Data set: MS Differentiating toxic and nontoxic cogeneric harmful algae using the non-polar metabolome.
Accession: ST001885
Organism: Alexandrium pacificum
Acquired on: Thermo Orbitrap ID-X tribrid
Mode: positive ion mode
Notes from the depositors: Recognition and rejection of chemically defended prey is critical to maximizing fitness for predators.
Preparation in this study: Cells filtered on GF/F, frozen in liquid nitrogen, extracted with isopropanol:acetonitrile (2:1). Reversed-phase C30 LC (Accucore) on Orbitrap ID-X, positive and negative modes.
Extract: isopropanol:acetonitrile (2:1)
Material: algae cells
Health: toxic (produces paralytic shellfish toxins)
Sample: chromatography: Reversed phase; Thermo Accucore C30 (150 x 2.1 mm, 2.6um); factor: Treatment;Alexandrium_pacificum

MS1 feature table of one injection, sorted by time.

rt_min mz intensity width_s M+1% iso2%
4.01 871.868 5.2e5 3 57 -
4.01 522.597 5.1e5 6 44 -
4.02 682.541 2.0e6 5 49 14
4.02 632.493 1.3e6 6 30 -
4.02 1007.873 1.3e6 4 55 25
4.02 985.891 1.2e6 4 63 21
4.02 1192.754 1.1e6 4 61 21
4.02 637.483 6.7e5 4 36 -
4.02 1061.922 6.3e5 4 101 38
4.02 690.531 6.1e5 5 - -
4.02 657.528 5.5e5 5 40 -
4.03 659.465 2.8e6 4 42 11
4.03 633.449 2.0e6 4 47 10
4.03 561.451 1.4e6 5 46 7
4.03 543.441 8.8e5 4 33 -
4.03 1143.877 8.1e5 4 93 34
4.03 649.519 7.6e5 4 45 -
4.04 633.506 2.3e6 4 41 -
4.04 575.503 1.6e6 4 29 -
4.04 815.724 1.4e6 6 - -
4.04 822.586 9.6e5 6 51 -
4.04 656.582 2.6e6 5 45 11
4.04 628.551 1.6e6 6 39 12
4.04 744.562 1.3e6 4 52 -
4.04 842.650 1.1e6 4 63 16
4.04 606.509 1.1e6 5 39 -
4.05 908.631 4.5e6 4 52 16
4.05 675.534 2.9e6 3 36 8
4.05 658.508 2.5e6 4 35 29
4.05 656.525 1.1e6 5 - -
4.05 808.651 1.1e6 4 61 17
4.05 760.557 1.0e6 8 50 10
4.05 852.635 7.5e5 5 59 29
4.05 590.478 6.4e5 8 - -
4.06 631.491 2.4e6 8 - -
4.07 640.494 7.7e5 6 48 -
4.07 1194.818 7.5e5 4 119 40
4.08 817.510 2.1e6 5 53 16
4.08 752.604 1.1e6 4 51 -
4.08 682.598 5.1e5 6 - -
4.09 840.587 9.7e5 5 52 -
4.10 604.494 1.9e6 4 44 17
4.10 1641.130 1.1e6 4 82 52
4.10 1607.077 8.2e5 4 71 46
4.10 834.667 5.7e5 4 59 -
4.10 1624.103 5.5e5 4 64 51
4.11 609.509 3.2e6 6 40 12
4.11 655.570 2.6e6 7 20 -
4.11 674.536 1.9e6 4 32 -
4.11 1499.046 1.2e6 3 119 50
4.11 591.498 1.2e6 6 43 16
4.11 669.488 1.1e6 2 30 -
4.11 924.692 7.5e5 7 88 -
4.11 564.462 6.1e5 4 34 -
4.12 687.498 2.3e6 4 57 19
4.12 696.614 1.8e6 7 63 12
4.12 451.462 9.1e5 4 39 -
4.12 385.274 6.8e5 4 41 -
4.12 892.578 6.2e5 4 41 -
4.13 710.629 8.4e5 8 60 16
4.13 780.562 6.3e5 2 - -
4.14 731.536 1.4e6 5 57 -
4.14 1395.971 1.0e6 4 92 47
4.14 679.671 8.4e5 6 59 -
4.14 359.258 8.3e5 4 26 -
4.14 706.504 7.9e5 3 26 -
4.14 725.454 6.7e5 4 60 -
4.15 794.578 2.7e6 4 - -
4.15 752.544 1.4e6 5 49 -
4.15 588.499 1.2e6 4 41 -
4.15 780.562 1.1e6 3 45 17
4.15 613.483 8.0e5 4 44 -
4.15 652.551 8.0e5 6 43 -
4.15 570.488 7.3e5 3 26 -
4.15 173.449 5.5e5 4 - -
4.15 799.533 5.2e5 6 - -
4.16 838.571 4.4e6 4 44 15
4.16 367.336 8.7e5 4 37 -
4.16 1321.955 5.2e5 3 103 55
4.16 692.525 5.2e5 4 49 -
4.16 385.347 5.2e5 3 - -
4.16 658.541 1.2e6 8 62 17
4.16 436.342 1.2e6 28 - -
4.16 672.520 5.8e5 5 36 -
4.17 778.547 7.8e5 4 53 -
4.17 680.583 6.8e5 6 51 -
4.18 800.529 7.8e5 4 56 16
4.18 700.551 6.1e5 7 44 -
4.19 930.645 2.0e6 5 66 28
4.19 764.625 1.1e6 4 47 -
4.20 628.494 2.5e6 6 35 -
4.20 1000.724 2.0e6 4 67 26
4.20 958.677 1.6e6 4 72 30
4.20 1014.739 1.2e6 4 86 30
4.20 526.567 6.4e5 4 38 -
4.21 602.478 1.2e6 5 48 8
4.21 512.551 1.1e6 4 - -
4.21 780.596 6.9e5 4 49 -
4.21 633.449 5.8e5 4 40 -
4.23 635.465 2.1e6 8 40 9
4.23 766.583 9.7e5 5 47 -
4.24 764.544 9.4e5 5 37 -
4.24 1297.956 7.3e5 4 81 35
4.25 576.499 1.5e6 4 38 -
4.25 636.520 1.0e6 5 34 -
4.25 734.641 7.9e5 4 27 -
4.25 790.641 6.1e5 4 48 -
4.26 714.588 1.6e6 9 49 -
4.26 646.491 8.9e5 2 - -
4.26 753.468 6.7e5 6 - -
4.27 784.630 1.4e6 5 44 11
4.27 802.619 1.4e6 4 48 13
4.27 1271.940 1.3e6 4 85 46
4.27 701.454 1.3e6 5 - -
4.27 587.467 9.0e5 4 - -
4.27 625.551 8.3e5 4 43 -
4.27 775.533 3.5e6 4 48 14
4.27 1347.971 2.9e6 5 85 44
4.27 335.258 2.7e6 4 23 -
4.27 609.449 2.1e6 5 47 -
4.27 645.488 1.9e6 4 37 -
4.27 632.525 1.7e6 5 33 -
4.27 638.608 9.2e5 5 57 25
4.27 750.603 7.1e5 4 67 20
4.27 760.657 6.0e5 4 53 -
4.28 707.536 2.1e6 6 54 -
4.28 173.449 6.8e5 4 - -
4.28 778.560 6.5e5 5 32 45
4.28 924.693 6.5e5 6 - -
4.28 722.572 5.5e5 3 42 -
4.29 768.635 3.0e6 5 48 17
4.29 690.507 1.7e6 5 40 12
4.29 810.573 1.3e6 5 50 15
4.29 702.458 8.0e5 6 - -
4.29 798.609 5.9e5 6 65 -
4.29 632.492 5.2e5 3 - -
4.30 970.682 2.8e6 5 66 23
4.30 651.567 1.5e6 8 - -
4.30 827.599 6.9e5 4 63 -
4.30 1352.041 5.7e5 4 119 -
4.33 694.505 1.3e6 3 - -
4.33 652.571 7.0e5 7 28 -
4.33 578.514 5.2e5 7 41 -
4.33 716.487 5.1e5 3 - -
4.34 717.581 6.0e5 4 67 -
4.34 668.619 5.4e5 4 45 -
4.34 1397.987 5.2e5 3 77 53
4.35 602.514 6.9e5 4 47 -
4.36 588.466 3.2e6 4 35 4
4.36 828.635 1.8e6 5 - -
4.36 675.571 1.7e6 4 48 -
4.36 633.524 1.6e6 4 39 -
4.36 689.586 8.7e5 4 44 -
4.36 720.599 5.2e5 5 73 -
4.37 1402.057 9.9e5 4 101 55
4.37 718.541 9.0e5 5 55 -
4.37 763.576 6.3e5 7 - -
4.37 708.520 5.8e5 5 55 -
4.38 677.583 9.8e5 6 47 -
4.38 562.483 6.5e5 6 36 -
4.39 1448.003 3.5e6 4 107 53
4.39 757.552 3.5e6 5 50 -
4.39 706.541 2.8e6 4 42 9
4.39 814.635 1.1e6 6 51 -
4.39 492.405 6.1e5 23 34 -
4.39 774.548 6.0e5 4 - -
4.39 786.603 5.6e5 5 - -
4.39 695.504 2.1e6 4 - -
4.39 751.470 1.8e6 8 50 -
4.39 696.507 1.8e6 3 19 -
4.39 800.619 1.7e6 3 44 -
4.39 715.566 1.5e6 5 56 -
4.39 579.510 1.1e6 4 56 -
4.39 698.539 9.9e5 5 50 -
4.39 762.573 9.3e5 5 - -
4.39 787.607 5.6e5 3 - -
4.39 935.553 5.6e5 4 - -
4.40 1443.048 1.2e6 4 104 85
4.40 173.448 8.7e5 5 - -
4.40 674.536 6.2e5 4 - -
4.40 642.509 6.1e5 6 38 -
4.41 614.481 2.2e6 5 43 15
4.41 1297.956 1.7e6 6 119 52
4.41 173.449 9.2e5 6 - -
4.41 626.536 7.9e5 8 51 -
4.41 803.484 5.3e5 7 68 -
4.42 761.677 3.2e6 5 42 -
4.42 545.456 3.1e6 4 30 7
4.42 1002.739 2.7e6 4 47 -
4.42 563.467 2.5e6 6 53 -
4.42 608.525 1.9e6 6 38 -
4.42 1016.755 1.5e6 4 75 31
4.42 371.316 1.2e6 14 26 -
4.42 677.619 1.1e6 4 43 -
4.42 592.650 1.1e6 4 61 -
4.42 1303.021 1.1e6 4 72 47
4.42 1325.003 1.1e6 4 90 39
4.42 701.586 9.6e5 4 54 -
4.42 691.635 6.5e5 4 49 38
4.42 392.288 6.4e5 4 - -
